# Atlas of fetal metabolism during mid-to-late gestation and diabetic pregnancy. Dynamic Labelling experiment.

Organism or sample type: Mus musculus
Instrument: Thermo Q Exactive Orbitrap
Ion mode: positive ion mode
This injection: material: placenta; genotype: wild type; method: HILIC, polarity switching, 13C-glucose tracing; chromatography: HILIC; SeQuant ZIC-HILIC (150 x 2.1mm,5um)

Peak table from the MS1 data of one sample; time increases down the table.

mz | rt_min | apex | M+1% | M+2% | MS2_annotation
70.5689 | 1.77 | 1.2e6 | - | - |
806.5670 | 1.77 | 1.2e6 | 43 | - |
226.2161 | 1.77 | 1.1e6 | - | - |
156.1380 | 1.77 | 1.1e6 | - | - |
320.2547 | 1.77 | 1.0e6 | - | - |
591.5805 | 1.77 | 9.9e5 | - | - |
142.1224 | 1.77 | 9.3e5 | - | - |
240.2317 | 1.77 | 9.2e5 | - | - |
312.3247 | 1.77 | 8.6e5 | 18 | - |
118.0651 | 1.77 | 8.3e5 | - | - |
784.5804 | 1.77 | 8.2e5 | 56 | - |
135.1166 | 1.77 | 8.0e5 | - | - |
105.0701 | 1.77 | 8.0e5 | - | - |
808.5814 | 1.77 | 7.2e5 | 39 | - |
149.1322 | 1.77 | 7.1e5 | - | - |
163.1477 | 1.77 | 6.5e5 | - | - |
734.5674 | 1.77 | 6.4e5 | 45 | - |
114.0914 | 1.77 | 6.3e5 | - | - |
780.5504 | 1.77 | 5.6e5 | 43 | - |
83.0849 | 1.77 | 5.5e5 | - | - |
128.1068 | 1.77 | 5.4e5 | - | - |
71.0853 | 1.77 | 4.9e5 | - | - |
224.2004 | 1.77 | 4.7e5 | - | - |
72.0441 | 1.77 | 4.5e5 | - | - |
210.1849 | 1.77 | 4.4e5 | - | - |
593.5970 | 1.77 | 4.3e5 | - | - |
179.1790 | 1.77 | 4.3e5 | - | - |
181.1583 | 1.77 | 4.2e5 | - | - |
107.0856 | 1.77 | 4.1e5 | - | - |
177.1634 | 1.77 | 4.0e5 | - | - |
121.1011 | 1.77 | 4.0e5 | - | - |
123.1167 | 1.77 | 3.8e5 | - | - |
165.1635 | 1.77 | 3.7e5 | - | - |
153.1270 | 1.77 | 3.6e5 | - | - |
137.1322 | 1.77 | 3.5e5 | - | - |
619.6123 | 1.77 | 3.5e5 | - | - |
170.1172 | 1.77 | 3.4e5 | - | - |
139.1114 | 1.77 | 3.3e5 | - | - |
834.5971 | 1.77 | 3.2e5 | 49 | - |
111.0805 | 1.77 | 3.1e5 | - | - |
147.1165 | 1.77 | 3.1e5 | - | - |
182.1536 | 1.77 | 3.1e5 | - | - |
95.0858 | 1.77 | 3.0e5 | - | - |
125.0959 | 1.77 | 3.0e5 | - | - |
167.1427 | 1.77 | 3.0e5 | - | - |
196.1692 | 1.77 | 3.0e5 | - | - |
191.1790 | 1.77 | 2.9e5 | - | - |
195.1740 | 1.77 | 2.9e5 | - | - |
756.5504 | 1.77 | 2.7e5 | 50 | - |
387.1912 | 1.77 | 2.6e5 | - | - |
188.1276 | 1.77 | 2.5e5 | - | - |
161.1322 | 1.77 | 2.5e5 | - | - |
209.1894 | 1.77 | 2.5e5 | - | - |
70.8197 | 1.77 | 2.4e5 | - | - |
119.0854 | 1.77 | 2.3e5 | - | - |
133.1010 | 1.77 | 2.3e5 | - | - |
135.0802 | 1.77 | 2.2e5 | - | - |
100.0759 | 1.77 | 2.2e5 | - | - |
175.1479 | 1.77 | 2.2e5 | - | - |
804.5490 | 1.77 | 2.1e5 | 60 | - |
151.1478 | 1.77 | 2.1e5 | - | - |
830.5661 | 1.77 | 2.0e5 | 27 | - |
238.2163 | 1.77 | 2.0e5 | - | - |
207.1740 | 1.77 | 1.8e5 | - | - |
111.1169 | 1.77 | 1.7e5 | - | - |
766.5721 | 1.77 | 1.7e5 | - | - |
97.1003 | 1.77 | 1.7e5 | - | - |
296.2944 | 1.77 | 1.6e5 | - | - |
168.1379 | 1.77 | 1.6e5 | - | - |
81.0692 | 1.77 | 1.6e5 | - | - |
828.5472 | 1.77 | 1.5e5 | - | - |
279.2310 | 1.77 | 1.4e5 | - | - |
179.1427 | 1.77 | 1.4e5 | - | - |
110.1046 | 1.77 | 1.4e5 | - | - |
205.1946 | 1.77 | 1.4e5 | - | - |
86.0595 | 1.77 | 1.4e5 | - | - |
194.1146 | 1.77 | 1.4e5 | - | - |
270.2788 | 1.77 | 1.4e5 | - | - |
154.1223 | 1.77 | 1.3e5 | - | - |
97.0650 | 1.77 | 1.3e5 | - | - |
706.5354 | 1.77 | 1.1e5 | - | - |
277.2163 | 1.77 | 8.7e4 | - | - |
256.2629 | 1.82 | 3.7e7 | 17 | 1 |
387.1791 | 1.82 | 4.8e6 | 21 | - | C22H27O6+
228.2317 | 1.82 | 3.9e6 | 13 | - | C14H29NO [M+H]+
282.2948 | 1.82 | 2.3e6 | - | - |
703.5728 | 1.82 | 1.8e6 | 41 | 11 |
296.2574 | 1.82 | 1.7e6 | 22 | - |
404.2057 | 1.82 | 1.1e6 | 28 | - |
810.5977 | 1.82 | 1.0e6 | 56 | 24 | PC 38:4, C46H84NO8P [M+H]+
535.5186 | 1.82 | 1.0e6 | - | - |
786.5984 | 1.82 | 9.1e5 | 43 | 21 |
509.5033 | 1.82 | 9.1e5 | - | - |
760.5821 | 1.82 | 9.0e5 | 50 | 22 |
297.2893 | 1.82 | 8.1e5 | - | - |
294.2415 | 1.82 | 7.0e5 | - | - |
701.5563 | 1.82 | 6.6e5 | 32 | - |
511.5193 | 1.82 | 5.1e5 | - | - |
318.2398 | 1.82 | 4.9e5 | - | - |
732.5518 | 1.82 | 4.8e5 | 62 | - |
438.2968 | 1.82 | 4.1e5 | - | - |
261.2210 | 1.82 | 4.0e5 | - | - |
254.2474 | 1.82 | 4.0e5 | - | - |
283.1169 | 1.82 | 3.9e5 | - | - |
267.1224 | 1.82 | 3.8e5 | - | - |
482.3223 | 1.82 | 3.3e5 | - | - |
832.5807 | 1.82 | 2.4e5 | 41 | - |
276.2315 | 1.82 | 2.3e5 | - | - |
325.3203 | 1.82 | 2.3e5 | - | - |
193.1584 | 1.82 | 1.9e5 | - | - |
165.1270 | 1.82 | 1.8e5 | - | - |
121.0647 | 1.82 | 1.7e5 | - | - |
119.0491 | 1.82 | 1.6e5 | - | - |
226.1795 | 1.82 | 1.5e5 | - | - |
151.1114 | 1.82 | 1.2e5 | - | - |
200.2005 | 1.87 | 2.3e6 | - | - |
448.3413 | 1.87 | 1.2e6 | - | - |
428.3728 | 1.87 | 9.2e5 | - | - |
288.2885 | 1.87 | 4.4e5 | - | - |
292.2259 | 1.87 | 2.0e5 | - | - |
158.1537 | 1.87 | 1.7e5 | - | - |
315.1334 | 1.87 | 1.6e5 | - | - |
524.3699 | 1.92 | 9.0e6 | 29 | - | LPC 18:0, C26H54NO7P [M+H]+
112.1122 | 1.92 | 6.0e6 | - | - | C7H14N+
400.3412 | 1.92 | 3.7e6 | 26 | - |
520.3389 | 1.92 | 2.1e6 | - | - |
325.2477 | 1.92 | 1.8e6 | - | - |
544.3382 | 1.92 | 1.6e6 | - | - |
522.3547 | 1.92 | 1.4e6 | - | - |
426.3567 | 1.92 | 1.4e6 | - | - |
546.3518 | 1.92 | 1.2e6 | 30 | - |
398.3256 | 1.92 | 9.6e5 | - | - |
104.1072 | 1.92 | 6.5e5 | - | - |
568.3380 | 1.92 | 5.1e5 | - | - |
212.1640 | 1.92 | 3.2e5 | - | - |
352.2448 | 1.92 | 1.7e5 | - | - |
107.0704 | 1.92 | 1.7e5 | - | - |
123.0804 | 1.92 | 1.6e5 | - | - |
184.0731 | 1.92 | 1.4e5 | - | - |
195.1376 | 1.92 | 1.3e5 | - | - |
647.4568 | 1.92 | 1.1e5 | 37 | - |
496.3386 | 1.97 | 1.4e7 | 26 | 4 | LPC 16:0, C24H50NO7P [M+H]+
372.3099 | 1.97 | 3.0e6 | - | - |
172.1329 | 1.97 | 2.7e6 | 10 | - | C9H18NO2+
518.3206 | 1.97 | 2.2e6 | 26 | - |
370.2942 | 1.97 | 1.8e6 | - | - |
109.1013 | 1.97 | 1.3e6 | - | - |
155.1063 | 1.97 | 1.2e6 | 8 | - |
241.1905 | 1.97 | 5.7e5 | - | - |
173.1169 | 1.97 | 5.1e5 | - | - |
347.2208 | 1.97 | 2.9e5 | - | - |
120.0808 | 1.97 | 1.6e5 | - | - |
269.1279 | 1.97 | 1.4e5 | - | - |
137.0959 | 1.97 | 1.3e5 | - | - |
217.1541 | 1.97 | 9.3e4 | - | - |
416.3359 | 2.02 | 7.5e5 | - | - |
368.2785 | 2.02 | 3.9e5 | - | - |
158.1173 | 2.02 | 2.4e5 | - | - |
135.1014 | 2.02 | 1.7e5 | - | - |
239.1384 | 2.02 | 1.3e5 | - | - |
141.0907 | 2.02 | 1.3e5 | - | - |
204.1227 | 2.02 | 1.0e5 | - | - |
184.1330 | 2.07 | 3.3e6 | - | - |
170.1173 | 2.07 | 2.8e6 | - | - |
192.1591 | 2.07 | 1.2e6 | - | - |
234.0765 | 2.07 | 1.1e6 | 7 | 4 |
142.1225 | 2.07 | 8.1e5 | - | - |
156.1381 | 2.07 | 6.4e5 | - | - |
188.1278 | 2.07 | 4.4e5 | - | - |
153.0908 | 2.07 | 2.6e5 | - | - |
190.0495 | 2.07 | 2.5e5 | - | - |
139.1115 | 2.07 | 2.4e5 | - | - |
328.2472 | 2.07 | 2.3e5 | - | - |
135.0803 | 2.07 | 2.2e5 | - | - |
152.1067 | 2.07 | 1.9e5 | - | - |
167.1064 | 2.07 | 1.9e5 | - | - |
99.0556 | 2.07 | 1.7e5 | - | - |
176.0373 | 2.07 | 1.6e5 | - | - |
203.1387 | 2.07 | 1.6e5 | - | - |
160.1330 | 2.07 | 1.5e5 | - | - |
185.1281 | 2.07 | 1.2e5 | - | - |
152.0704 | 2.07 | 1.2e5 | - | - |
149.0959 | 2.07 | 1.1e5 | - | - |
190.1071 | 2.07 | 1.0e5 | - | - |
168.9457 | 2.07 | 9.9e4 | - | - |
144.1017 | 2.07 | 9.5e4 | - | - |
212.0946 | 2.13 | 5.9e6 | 7 | 5 | C7H18NO4S+
171.1125 | 2.13 | 6.8e5 | 9 | - | C8H15N2O2+
260.1849 | 2.13 | 5.9e5 | 13 | - |
304.2108 | 2.13 | 5.1e5 | - | - |
274.9095 | 2.13 | 1.5e5 | - | - |
194.0842 | 2.13 | 1.4e5 | - | - |
118.0863 | 2.13 | 1.3e5 | - | - |
146.0267 | 2.13 | 1.0e5 | - | - |
340.8811 | 2.13 | 9.6e4 | - | - |
258.1693 | 2.24 | 1.9e5 | 14 | - | CAR 6:1, C13H23NO4 [M+H]+
181.0256 | 2.29 | 4.7e5 | 4 | - |
298.0959 | 2.40 | 3.8e5 | 12 | 4 | 5'-methylthioadenosine, C11H15N5O3S [M+H]+
134.0268 | 2.57 | 1.5e5 | - | - |
123.0504 | 2.63 | 1.5e5 | - | - |
